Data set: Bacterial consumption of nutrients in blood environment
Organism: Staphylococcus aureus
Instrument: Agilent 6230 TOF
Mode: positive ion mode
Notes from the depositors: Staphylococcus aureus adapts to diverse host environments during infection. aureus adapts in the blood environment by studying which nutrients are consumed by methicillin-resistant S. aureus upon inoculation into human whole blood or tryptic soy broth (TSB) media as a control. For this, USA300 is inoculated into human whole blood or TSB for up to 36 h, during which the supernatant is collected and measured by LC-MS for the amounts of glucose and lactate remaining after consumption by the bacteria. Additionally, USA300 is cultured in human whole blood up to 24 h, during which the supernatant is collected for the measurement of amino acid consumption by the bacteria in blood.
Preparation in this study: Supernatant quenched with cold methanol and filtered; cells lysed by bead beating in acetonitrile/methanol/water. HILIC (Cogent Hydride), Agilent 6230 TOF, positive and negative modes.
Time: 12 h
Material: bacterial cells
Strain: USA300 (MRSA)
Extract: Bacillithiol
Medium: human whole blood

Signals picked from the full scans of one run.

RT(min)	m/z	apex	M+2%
1.98	185.090	1.5e4	-
1.98	293.107	1.1e4	-
1.98	438.842	8.5e3	-
1.99	408.167	4.8e4	-
1.99	314.075	2.7e4	-
1.99	354.213	1.6e4	-
1.99	438.834	9.0e3	-
2.01	489.201	2.1e4	-
2.01	416.852	1.7e4	-
2.01	724.509	1.3e4	-
2.01	350.315	1.2e4	-
2.01	485.251	1.2e4	-
2.01	438.369	1.1e4	-
2.04	391.280	2.5e4	-
2.04	394.343	2.0e4	-
2.04	328.275	1.7e4	-
2.04	398.366	1.1e4	-
2.04	79.038	8.7e3	-
2.06	397.209	1.4e4	-
2.06	427.177	1.3e4	-
2.06	447.339	1.2e4	-
2.08	155.071	1.1e4	-
2.09	552.901	9.7e3	-
2.11	201.159	1.2e4	-
2.11	239.157	8.0e3	-
2.13	559.153	1.4e4	-
2.13	443.087	1.1e4	-
2.13	575.128	8.3e3	-
2.14	123.091	3.9e4	-
2.14	427.114	2.3e4	-
2.16	236.118	4.8e4	-
2.16	296.059	8.0e3	-
2.18	56.049	1.0e4	-
2.21	257.218	1.1e4	-
2.21	282.151	1.1e4	-
2.23	200.067	4.8e4	-
2.23	173.056	3.9e4	-
2.23	144.982	3.6e4	-
2.23	187.042	2.6e4	-
2.23	80.973	2.3e4	-
2.23	349.145	2.2e4	-
2.23	135.095	1.7e4	-
2.23	558.376	1.6e4	-
2.23	173.118	1.3e4	-
2.23	174.129	1.1e4	-
2.23	458.075	1.1e4	-
2.23	55.051	1.1e4	-
2.23	411.056	1.0e4	-
2.23	762.524	9.9e3	-
2.23	539.213	9.5e3	-
2.23	258.109	8.8e3	-
2.23	754.567	8.2e3	-
2.23	256.091	8.0e3	-
2.24	153.103	4.8e4	-
2.24	181.040	4.3e4	-
2.24	203.070	3.7e4	-
2.24	186.063	3.2e4	-
2.24	468.112	3.0e4	-
2.24	718.537	2.4e4	-
2.24	305.173	2.1e4	-
2.24	243.030	2.1e4	-
2.24	460.334	1.9e4	-
2.24	155.084	1.9e4	-
2.24	391.291	1.8e4	-
2.24	301.074	1.7e4	-
2.24	146.981	1.6e4	-
2.24	429.328	1.4e4	-
2.24	279.163	1.3e4	-
2.24	236.008	1.3e4	-
2.24	395.085	1.1e4	-
2.24	206.140	1.1e4	-
2.24	361.236	1.0e4	-
2.24	353.990	9.5e3	-
2.24	126.056	8.5e3	-
2.24	220.029	8.3e3	-
2.24	447.347	8.3e3	-
2.26	235.143	1.1e4	-
2.26	342.336	9.7e3	-
2.28	185.095	1.9e4	-
2.28	397.220	1.5e4	-
2.28	356.067	1.2e4	-
2.29	599.405	1.2e4	-
2.29	249.045	1.1e4	-
2.31	296.132	8.3e3	-
2.31	533.256	7.8e3	-
2.33	311.044	3.1e4	-
2.33	428.375	2.4e4	-
2.33	520.387	2.1e4	-
2.33	474.379	2.0e4	-
2.33	372.257	1.4e4	-
2.33	219.103	1.2e4	-
2.33	702.537	8.9e3	-
2.33	595.351	8.4e3	-
2.33	434.256	8.2e3	-
2.34	261.135	4.7e4	-
2.34	482.279	2.2e4	-
2.34	256.178	2.1e4	-
2.34	393.157	1.3e4	-
2.34	522.369	1.2e4	-
2.34	450.353	1.2e4	-
2.34	155.057	1.2e4	-
2.34	429.372	9.7e3	-
2.34	277.111	9.0e3	-
2.34	651.450	8.1e3	-
2.36	399.301	2.3e4	-
2.36	419.055	1.6e4	-
2.36	321.110	1.1e4	-
2.36	450.409	8.5e3	-
2.39	381.087	3.5e4	-
2.41	257.116	2.8e4	-
2.41	257.184	8.9e3	-
2.43	262.064	4.0e4	-
2.43	173.060	3.5e4	-
2.43	135.102	1.6e4	-
2.43	780.589	1.4e4	-
2.43	322.106	7.8e3	-
2.44	410.053	4.6e4	-
2.44	181.043	2.9e4	-
2.44	358.141	2.0e4	-
2.44	154.028	1.9e4	-
2.44	460.330	1.4e4	-
2.44	352.119	1.2e4	-
2.44	235.147	1.1e4	-
2.44	321.103	1.1e4	-
2.44	470.108	8.8e3	-
2.44	216.080	8.7e3	-
2.44	580.320	8.3e3	-
2.46	218.157	2.3e4	-
2.46	169.097	1.9e4	-
2.46	458.379	1.4e4	-
2.46	408.181	1.3e4	-
2.46	237.153	1.1e4	-
2.46	270.110	1.1e4	-
2.46	512.102	1.1e4	-
2.46	259.186	8.3e3	-
2.48	186.074	4.7e4	-
2.48	412.049	2.6e4	-
2.48	349.147	2.4e4	-
2.48	145.098	2.0e4	-
2.48	472.114	1.8e4	-
2.48	385.350	1.1e4	-
2.48	469.114	9.1e3	-
2.49	149.114	1.7e4	-
2.49	474.033	1.4e4	-
2.49	385.295	9.1e3	-
2.49	208.084	8.0e3	-
2.51	376.056	4.7e4	-
2.51	224.002	4.6e4	-
2.51	501.070	3.7e4	-
2.51	773.082	2.4e4	-
2.51	626.084	2.4e4	-
2.51	523.053	2.2e4	-
2.51	253.039	2.0e4	-
2.51	225.098	1.4e4	-
2.51	127.028	1.3e4	-
2.51	368.045	1.2e4	-
2.51	539.027	1.1e4	-
2.51	474.109	1.1e4	-
2.51	503.069	1.1e4	-
2.51	636.085	1.0e4	-
2.51	751.098	9.9e3	-
2.51	761.096	9.6e3	-
2.51	746.045	8.4e3	-
2.51	599.047	8.2e3	-
2.51	292.070	8.2e3	-
2.51	197.156	7.9e3	-
2.53	130.089	2.8e4	-
2.53	131.107	2.8e4	-
2.53	398.039	1.8e4	-
2.53	159.110	9.2e3	-
2.53	620.092	8.0e3	-
2.54	185.093	3.9e4	-
2.54	103.090	2.7e4	-
2.54	135.106	1.7e4	-
2.54	511.070	1.5e4	-
2.54	177.148	1.3e4	-
2.54	319.242	1.2e4	-
2.54	414.031	1.0e4	-
2.56	116.067	4.9e4	-
2.56	386.057	3.1e4	-
2.56	174.131	1.1e4	-
2.56	166.104	8.8e3	-
2.56	658.061	8.0e3	-
2.58	183.094	3.5e4	-
2.59	116.115	3.8e4	-
2.59	114.091	3.4e4	-
2.59	322.192	1.7e4	-
2.59	300.207	1.3e4	-
2.59	174.138	1.3e4	-
2.59	235.148	1.1e4	-
2.59	447.348	1.0e4	-
2.59	361.235	8.8e3	-
2.59	141.103	7.8e3	-
2.61	148.129	4.3e4	-
2.61	73.066	3.5e4	-
2.61	305.168	3.5e4	-
2.61	369.355	3.3e4	-
2.61	199.182	3.2e4	-
2.61	186.064	2.5e4	-
2.61	391.290	2.2e4	-
2.61	206.139	1.6e4	-
2.61	226.182	1.4e4	-
2.61	93.091	1.3e4	-
2.61	340.348	1.3e4	-
2.61	159.157	1.3e4	-
2.61	459.328	1.2e4	-
2.61	266.075	1.0e4	-
2.63	194.053	2.7e4	-
2.63	349.158	2.3e4	-
2.63	280.266	1.5e4	-
2.63	515.417	1.4e4	-
2.63	519.348	1.0e4	-
2.63	964.468	9.7e3	-
2.63	408.348	8.3e3	-
2.64	243.030	3.2e4	-
2.64	301.074	2.5e4	-
2.64	279.164	2.3e4	-
2.64	226.122	2.2e4	-
2.64	284.298	2.1e4	-
2.64	139.117	1.9e4	-
2.64	256.268	1.9e4	-
2.64	173.125	1.7e4	-
2.64	408.032	1.5e4	-
2.64	279.215	1.5e4	-
2.64	462.216	1.2e4	-
2.64	216.096	1.0e4	-
2.64	140.071	7.9e3	-
2.66	107.104	3.4e4	-
2.66	228.201	2.8e4	-
2.66	283.286	2.6e4	-
2.66	216.198	2.4e4	-
2.66	365.170	2.1e4	-
2.66	614.140	1.3e4	-
2.66	179.160	9.0e3	-
2.66	293.074	8.7e3	-
2.66	660.313	8.3e3	-
2.66	259.187	7.7e3	-
2.68	83.060	3.3e4	-
2.68	162.144	2.6e4	-
2.68	152.072	1.2e4	-
2.68	286.081	1.1e4	-
2.68	459.320	1.1e4	-
2.69	85.080	1.8e4	-
2.69	120.047	1.5e4	-
2.69	470.114	8.0e3	-
2.71	295.214	8.5e3	-
2.71	469.115	8.1e3	-
2.71	503.332	7.8e3	-
2.73	213.123	1.6e4	-
2.73	466.340	1.1e4	-
2.73	746.567	7.8e3	-
2.74	300.269	1.0e4	-
2.76	149.116	1.6e4	-
2.76	225.103	1.5e4	-
2.76	172.064	8.7e3	-
2.78	773.079	4.4e4	34
2.78	626.084	3.6e4	31
2.78	438.382	2.9e4	-
2.78	398.038	2.8e4	-
2.78	148.006	2.7e4	-
2.78	482.407	2.5e4	-
2.78	751.096	2.0e4	-
2.78	746.046	1.5e4	-
2.78	876.118	1.2e4	-
2.78	599.054	1.1e4	-
2.78	636.083	1.0e4	-
2.78	1023.106	1.0e4	-
2.78	745.102	9.4e3	-
2.78	496.022	8.3e3	-
2.79	523.053	2.9e4	-
2.79	539.027	1.3e4	-
2.79	620.091	1.2e4	-
2.79	292.068	1.1e4	-
2.79	208.080	9.3e3	-
2.81	189.036	1.5e4	-
2.81	143.050	1.2e4	-
2.81	256.180	1.1e4	-
2.81	761.096	9.8e3	-
2.83	370.061	4.5e4	-
2.83	163.979	2.5e4	-
2.83	495.075	1.4e4	-
2.83	273.024	1.4e4	-
2.83	144.117	1.2e4	-
2.83	414.027	1.2e4	-
2.83	658.060	9.7e3	-
2.84	668.368	1.1e4	-
2.84	388.071	8.7e3	-
2.84	401.129	8.0e3	-
2.88	538.542	2.1e4	-
2.88	173.126	1.4e4	-
2.88	336.323	1.4e4	-
2.88	392.044	1.3e4	-
2.88	70.065	1.0e4	-
2.88	479.320	9.9e3	-
2.88	438.302	9.8e3	-
2.88	325.325	8.2e3	-
2.89	142.098	1.5e4	-
2.89	450.414	1.2e4	-
2.89	408.361	9.7e3	-
2.89	165.109	9.4e3	-
2.89	580.326	8.5e3	-
2.89	447.342	7.9e3	-
2.91	328.288	1.9e4	-
2.91	344.235	1.5e4	-
2.91	370.357	1.1e4	-
2.91	408.354	9.1e3	-
2.91	788.667	7.9e3	-
2.93	384.351	3.9e4	-
2.93	293.086	2.4e4	-
2.93	305.170	1.8e4	-
2.93	589.472	1.5e4	-
2.93	200.072	1.3e4	-
2.93	195.121	1.0e4	-
2.94	213.128	1.8e4	-
2.94	400.131	1.7e4	-
2.94	229.125	1.3e4	-
2.94	161.133	1.1e4	-
2.94	151.111	8.0e3	-
2.96	588.477	3.2e4	-
2.96	365.163	2.2e4	-
2.96	173.023	1.3e4	-
2.96	190.093	9.7e3	-
2.96	503.327	9.1e3	-
2.98	224.116	4.1e4	-
2.98	74.060	3.9e4	-
2.98	502.298	2.3e4	-
2.98	496.307	1.6e4	-
2.98	718.352	1.1e4	-
2.98	272.141	8.4e3	-
2.98	528.414	8.4e3	-
2.99	277.095	3.3e4	-
2.99	565.574	2.0e4	-
2.99	381.091	1.5e4	-
2.99	342.335	1.4e4	-
2.99	434.323	9.9e3	-
2.99	785.509	7.9e3	-
3.01	181.102	2.6e4	-
3.01	581.351	1.2e4	-
3.03	283.022	1.0e4	-
3.03	243.134	7.9e3	-
3.03	504.327	7.7e3	-
3.04	480.315	2.2e4	-
3.04	793.605	1.6e4	-
3.04	385.348	1.3e4	-
3.04	115.088	1.1e4	-
3.04	226.123	8.3e3	-
3.04	441.245	8.1e3	-
3.04	71.050	8.0e3	-
3.04	520.435	8.0e3	-
3.06	259.221	2.8e4	-
3.06	216.102	1.4e4	-
3.06	434.312	1.0e4	-
3.06	142.106	9.5e3	-
3.09	769.155	3.6e4	-
3.09	792.605	2.6e4	-
3.09	207.117	1.6e4	-
3.09	319.240	1.1e4	-
3.09	168.121	8.4e3	-
3.11	349.132	2.4e4	-
3.11	305.160	1.9e4	-
3.11	768.160	1.6e4	-
3.11	539.347	9.5e3	-
3.11	165.127	8.5e3	-
3.11	543.048	8.2e3	-
3.11	525.277	8.2e3	-
3.13	478.316	3.2e4	-
3.13	263.059	1.9e4	-
3.14	256.179	1.2e4	-
3.16	148.130	3.9e4	-
3.18	454.299	2.3e4	-
3.18	505.076	1.7e4	-
3.18	147.027	1.1e4	-
3.18	190.101	9.8e3	-
3.18	280.162	9.1e3	-
3.18	439.385	8.1e3	-
3.19	812.544	2.4e4	-
3.19	826.219	1.6e4	-
3.19	176.077	7.9e3	-
3.19	304.092	7.7e3	-
3.23	135.113	1.3e4	-
3.23	140.074	1.2e4	-
3.23	151.107	8.6e3	-
3.23	566.577	8.6e3	-
3.24	293.089	3.0e4	-
3.24	813.683	2.4e4	-
3.24	450.388	1.4e4	-
3.24	527.057	1.4e4	-
3.24	827.214	1.4e4	-
3.26	178.057	3.7e4	-
3.26	815.699	3.0e4	20
3.26	538.389	1.5e4	-
3.26	609.090	1.4e4	-
3.26	402.971	1.3e4	-
3.26	393.214	1.1e4	-
3.26	406.387	7.7e3	-
3.28	538.340	2.2e4	-
3.28	388.261	1.4e4	-
3.28	305.103	1.1e4	-
3.28	237.092	9.5e3	-
3.29	291.093	9.8e3	-
